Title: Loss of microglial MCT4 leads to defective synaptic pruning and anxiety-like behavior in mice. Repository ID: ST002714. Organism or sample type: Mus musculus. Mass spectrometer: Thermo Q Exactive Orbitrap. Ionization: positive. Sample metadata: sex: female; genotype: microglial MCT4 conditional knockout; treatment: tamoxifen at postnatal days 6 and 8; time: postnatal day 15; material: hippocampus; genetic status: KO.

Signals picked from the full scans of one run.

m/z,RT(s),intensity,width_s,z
496.340,168,1.9e5,13,1
766.539,168,1.2e5,13,1
124.087,168,1.2e5,10,-
764.523,168,9.8e4,11,1
790.539,168,9.5e4,11,1
740.523,168,5.9e4,13,1
610.185,168,3.9e4,8,1
776.558,168,1.4e4,31,1
841.558,168,1.3e4,12,1
736.577,168,1.2e4,16,-
760.657,168,8.3e3,16,-
760.643,168,6.9e3,6,-
81.505,168,6.4e3,6,-
87.836,168,4.7e3,7,-
833.586,168,4.6e3,3,-
768.590,168,4.5e3,13,1
720.554,168,3.8e3,15,-
736.492,168,3.6e3,8,-
83.168,168,3.5e3,4,-
78.503,168,3.4e3,6,-
92.732,168,2.8e3,5,-
85.281,168,2.8e3,7,-
152.047,168,1.9e3,8,-
709.548,168,1.9e3,14,-
778.538,169,5.9e3,12,-
226.217,169,4.8e3,2,-
240.232,169,4.0e3,2,-
704.579,169,2.7e3,23,-
594.377,169,2.6e3,14,-
72.044,169,2.6e3,2,-
422.733,169,2.2e3,7,-
862.633,169,1.9e3,3,-
265.253,169,5.5e4,2,1
247.242,169,1.6e4,2,-
70.568,169,1.1e4,2,-
142.123,169,2.9e3,3,-
580.362,169,2.3e3,3,-
87.947,169,2.1e3,10,-
111.039,170,4.3e3,4,-
74.071,170,3.4e4,3,-
84.058,170,2.3e4,5,-
267.269,170,7.0e3,4,-
101.067,170,3.0e3,2,-
130.087,170,1.9e3,5,-
84.284,171,6.0e3,5,-
84.731,171,5.2e3,10,-
84.945,171,4.6e3,3,-
631.114,171,3.8e3,6,-
412.252,171,3.2e3,3,-
87.510,171,2.5e3,7,-
89.841,171,2.4e3,7,-
798.542,172,2.7e4,4,-
850.560,172,2.6e3,3,-
394.875,172,1.9e3,2,-
796.620,172,1.8e3,7,-
144.982,172,6.7e5,7,-
105.042,172,3.4e5,4,1
146.981,172,3.0e5,8,-
110.020,172,8.8e4,8,-
84.508,172,4.8e4,4,-
86.097,172,3.4e4,2,-
111.020,172,1.9e4,7,-
90.977,172,1.7e4,5,-
558.320,172,1.6e4,3,1
106.951,172,1.0e4,4,-
274.873,172,7.6e3,5,-
89.507,172,5.5e3,7,-
88.112,172,5.0e3,5,-
100.076,172,4.7e3,5,-
217.105,172,4.4e3,6,-
84.911,172,3.3e3,3,-
326.887,172,2.8e3,13,-
65.019,172,2.7e3,3,-
276.872,172,2.6e3,7,-
103.075,172,2.4e3,6,-
81.729,172,2.2e3,14,-
728.521,172,2.0e3,11,-
494.810,172,2.0e3,3,-
667.606,172,1.8e3,10,-
101.071,173,5.2e5,20,-
69.045,173,9.6e4,8,-
114.066,173,7.4e4,7,-
136.062,173,9.4e3,35,-
110.522,173,7.1e3,5,-
108.081,173,5.9e3,4,-
268.264,173,5.6e3,2,-
138.058,173,3.5e3,13,-
83.280,173,2.8e3,7,-
92.732,173,2.4e3,6,-
775.605,173,2.1e3,14,-
326.379,173,1.9e3,3,-
85.057,173,1.8e3,5,-
171.094,173,1.8e3,7,-
74.071,173,3.9e4,3,-
308.295,173,4.3e3,2,-
189.053,173,2.0e3,12,-
411.363,174,9.5e3,4,1
226.181,174,6.2e3,2,-
228.196,174,4.4e3,2,-
393.352,174,3.7e3,3,-
69.045,175,6.3e4,3,-
381.316,175,5.3e3,3,-
748.529,176,1.3e5,21,1
104.107,176,8.7e4,3,1
110.020,176,6.7e4,4,-
383.331,176,3.1e4,4,1
102.091,176,2.9e4,4,-
74.097,176,2.2e4,14,-
836.522,176,1.3e4,8,1
762.509,176,1.2e4,15,-
90.065,176,1.0e4,5,-
530.324,176,8.1e3,5,-
144.976,176,7.9e3,2,-
342.337,176,5.8e3,4,-
284.295,176,5.1e3,4,-
78.503,176,3.2e3,5,-
368.353,176,3.2e3,7,-
83.280,176,2.6e3,5,-
152.047,176,2.4e3,7,-
139.051,176,2.3e3,11,-
856.582,176,2.0e3,5,-
146.981,176,4.0e5,4,1
103.955,176,2.6e4,4,-
111.020,176,2.0e4,25,-
105.954,176,1.3e4,3,-
258.900,176,1.1e4,5,-
145.980,176,7.0e3,4,-
242.926,176,5.5e3,3,-
147.978,176,3.4e3,4,-
226.952,176,2.5e3,8,-
158.964,176,2.4e3,11,-
860.617,176,2.2e3,9,-
510.784,176,2.0e3,8,-
141.103,176,1.9e3,11,-
136.048,176,1.9e3,7,-
227.010,177,2.0e3,20,-
69.045,177,9.4e4,5,-
153.139,177,8.9e4,21,-
270.279,177,6.6e4,3,1
369.352,177,6.2e4,4,1
798.542,177,3.5e4,5,1
228.196,177,1.9e4,2,-
84.058,177,1.8e4,2,-
244.191,177,1.3e4,2,-
226.180,177,9.9e3,2,-
848.557,177,6.7e3,5,1
93.057,177,4.1e3,15,-
92.732,177,2.1e3,4,-
178.159,177,1.9e3,6,-
142.123,177,1.8e3,12,-
83.058,178,1.5e4,11,-
763.512,178,5.4e3,14,-
170.089,178,2.5e3,4,-
81.045,179,8.8e4,2,-
140.082,179,4.6e4,2,-
99.055,179,2.3e4,4,-
179.093,179,1.2e4,3,-
98.071,179,6.6e3,3,-
117.066,179,5.4e3,3,-
85.076,179,2.8e3,7,-
94.053,179,2.0e3,3,-
69.045,180,9.6e4,3,-
104.107,180,8.7e4,4,-
110.020,180,5.9e4,3,-
86.097,180,2.9e4,2,-
90.977,180,2.0e4,4,-
83.058,180,1.6e4,5,-
84.058,180,1.5e4,3,-
334.311,180,9.5e3,2,-
342.337,180,9.2e3,3,-
190.912,180,7.9e3,6,-
118.123,180,5.2e3,4,-
101.067,180,3.7e3,7,-
812.522,180,2.1e3,10,-
551.632,180,1.8e3,4,-
226.159,180,2.2e3,12,-
84.044,181,3.2e4,7,-
256.264,181,3.9e3,3,-
146.981,181,3.5e5,4,-
114.066,181,6.1e4,3,-
284.295,181,5.6e4,3,1
366.374,181,5.5e4,3,1
74.071,181,4.3e4,4,-
270.279,181,8.5e3,2,-
87.398,181,4.4e3,4,-
90.177,181,3.8e3,4,-
81.617,181,3.2e3,5,-
85.169,181,2.6e3,7,-
78.503,181,2.6e3,7,-
86.059,181,2.3e3,17,-
148.061,181,2.0e3,12,-
101.071,182,6.7e5,14,-
69.045,182,1.2e5,5,-
153.139,182,9.1e4,4,-
110.020,182,6.4e4,4,-
79.990,182,3.4e4,2,-
122.925,182,3.2e4,2,-
73.029,182,1.9e4,28,-
114.092,182,9.8e3,20,-
187.127,182,6.7e3,31,-
144.988,182,6.2e3,7,-
110.522,182,5.9e3,4,-
206.886,182,5.3e3,2,-
172.153,182,4.2e3,27,-
789.525,182,3.4e3,6,-
358.835,182,2.9e3,12,-
326.887,182,2.3e3,6,-
302.215,182,1.8e3,8,-
103.955,182,2.8e4,8,-
274.873,182,1.0e4,5,-
81.988,182,3.6e3,5,-
432.764,182,2.7e3,6,-
125.084,182,2.0e3,6,-
84.508,183,3.8e4,13,-
384.348,183,2.2e4,4,1
296.295,183,1.7e4,3,-
338.342,183,1.6e4,4,1
144.978,183,7.6e3,3,-
760.643,183,3.6e3,4,-
406.330,183,3.0e3,4,-
84.945,183,2.3e3,8,-
92.732,183,1.9e3,8,-
84.284,183,4.5e3,6,-
83.280,183,2.5e3,4,-
393.741,183,2.3e3,8,-
153.139,184,1.1e5,5,-
102.074,184,3.1e4,30,-
144.977,184,7.8e3,10,-
102.068,184,6.1e3,13,-
401.728,184,2.4e3,6,-
381.330,184,2.4e3,40,-
156.991,184,2.1e3,7,-
644.591,184,2.1e3,11,-
821.530,184,1.9e3,5,-
330.337,184,1.8e3,10,-
774.544,184,5.3e4,22,1
90.065,184,6.0e3,4,-
90.177,184,4.1e3,6,-
680.481,184,4.1e3,3,1
81.617,184,2.9e3,4,-
86.059,184,2.7e3,12,-
87.062,184,2.5e3,11,-
717.526,184,2.2e3,18,-
628.195,185,9.7e3,2,-
856.583,185,3.0e3,4,-
342.337,185,7.2e3,3,-
663.454,185,6.4e3,9,1
368.353,185,3.9e3,2,-
776.234,185,2.1e3,3,-
399.326,186,7.2e3,3,-
138.058,186,3.9e3,9,-
866.528,186,2.0e3,5,-
777.234,186,2.0e3,3,-
133.530,186,2.0e3,6,-
130.087,187,2.6e3,26,-
90.065,187,5.7e3,5,-
110.522,187,5.5e3,4,-
86.951,187,4.1e3,4,-
290.269,187,3.5e3,11,-
356.202,187,3.4e3,9,-
379.300,187,2.3e3,2,-
754.572,187,2.1e3,9,-
125.083,187,2.0e3,13,-
152.047,187,1.9e3,14,-
86.097,188,2.3e4,5,-
296.295,188,3.8e3,2,-
114.055,188,3.8e3,16,-
87.399,188,3.0e3,4,-
81.505,188,2.7e3,3,-
84.064,188,5.2e4,4,-
365.321,188,7.6e3,3,-
110.020,189,5.9e4,7,-
103.955,189,2.4e4,4,-
131.035,189,2.2e3,10,-
114.066,189,8.7e4,2,-
84.045,189,4.7e4,8,-
381.316,189,2.6e4,3,1
74.097,189,2.2e4,8,-
83.058,189,1.4e4,14,-
85.040,189,1.2e4,2,-
102.066,189,9.7e3,17,-
152.022,189,6.4e3,5,-
860.616,190,2.2e3,11,-
94.065,191,4.3e3,6,-
101.075,191,3.6e3,5,-
103.075,191,2.2e3,22,-
81.045,191,1.4e5,3,1
113.071,191,1.1e5,2,-
140.082,191,6.8e4,4,-
71.061,191,2.0e4,3,-
85.076,191,1.4e4,3,-
97.076,191,1.2e4,3,-
68.050,191,1.1e4,2,-
72.045,191,9.7e3,4,-
117.066,191,7.8e3,3,-
123.055,191,6.6e3,9,-
75.055,191,4.9e3,3,-
149.083,191,3.8e3,6,-
167.093,191,2.8e3,5,-
118.050,191,2.8e3,6,-
111.092,191,2.6e3,19,-
86.060,191,2.6e3,20,-
769.593,191,1.9e3,5,-
170.105,191,1.9e3,3,-
146.981,192,4.6e5,6,-
522.356,192,2.4e4,10,1
274.274,192,1.5e4,12,1
136.022,192,1.3e4,38,-
385.347,192,1.2e4,2,-
144.977,192,8.4e3,7,-
375.215,192,8.0e3,5,-
367.337,192,7.0e3,3,-
86.951,192,5.0e3,5,-
666.604,192,4.6e3,16,-
84.284,192,4.0e3,12,-
81.505,192,3.5e3,6,-
87.399,192,3.5e3,3,-
90.177,192,3.2e3,6,-
84.731,192,2.9e3,9,-
81.617,192,2.9e3,7,-
882.502,192,2.9e3,6,-
151.123,192,2.8e3,22,-
744.495,192,2.3e3,7,-
78.503,192,2.1e3,4,-
130.050,192,2.1e3,14,-
86.059,192,2.1e3,21,-
779.542,192,2.0e3,6,-
821.530,192,1.9e3,6,-
100.063,192,6.8e4,4,-
85.040,192,5.8e4,3,-
99.055,192,4.8e4,2,-
72.068,192,2.4e4,3,-
95.061,192,2.1e4,3,-
179.093,192,2.1e4,5,-
98.071,192,1.3e4,3,-
120.056,192,9.9e3,3,-
199.181,192,4.6e3,38,-
148.087,192,4.5e3,6,-
94.053,192,3.8e3,5,-
107.060,192,3.5e3,4,-
84.056,192,2.6e3,5,-
365.321,193,1.7e4,4,1
354.319,193,4.7e3,8,-
138.058,193,4.1e3,8,-
866.530,193,3.3e3,13,-
359.221,193,2.5e3,9,-
127.050,193,1.8e3,7,-
103.955,194,1.7e4,2,-
135.067,194,5.7e3,5,-
89.507,194,5.0e3,13,-
111.522,194,2.3e3,8,-
105.042,194,3.7e5,10,-
104.107,194,6.2e4,3,-
84.045,194,5.6e4,5,-
74.071,194,5.1e4,2,-
110.020,194,5.0e4,9,-
86.097,194,3.1e4,3,-
84.058,194,1.2e4,3,-
137.046,194,1.2e4,25,-
145.980,194,7.9e3,9,-
103.006,194,4.4e3,9,-
117.110,194,3.6e3,27,-
132.048,194,3.1e3,21,-
152.057,194,2.4e3,7,-
112.051,194,2.2e3,17,-
442.797,194,2.2e3,6,-
148.061,194,2.1e3,16,-
202.159,194,2.0e3,4,-
116.082,194,2.0e3,5,-
211.132,194,2.0e3,23,-
146.981,195,4.8e5,3,-
170.097,195,3.9e5,32,-
103.955,195,3.3e4,4,-
798.542,195,2.9e4,6,1
84.508,195,2.5e4,3,-
358.217,195,9.3e3,7,-
290.847,195,6.6e3,15,-
120.048,195,5.5e3,12,-
86.950,195,4.7e3,4,-
716.523,195,4.3e3,3,-
494.810,195,4.2e3,3,-
208.016,195,3.8e3,9,-
426.823,195,3.6e3,8,-
184.112,195,3.3e3,46,-
83.168,195,3.2e3,5,-
81.505,195,3.1e3,3,-
87.399,195,2.8e3,3,-
301.285,195,2.8e3,12,-
480.309,195,2.7e3,7,-
842.568,195,2.7e3,12,-
478.836,195,2.6e3,14,-
90.177,195,2.6e3,3,-
292.846,195,2.5e3,9,-
81.617,195,2.4e3,5,-
87.062,195,2.3e3,4,-
825.560,195,2.3e3,6,-
121.966,195,2.0e3,9,-
644.591,195,2.3e3,10,-
667.607,195,2.3e3,7,-
186.981,195,2.1e3,5,-
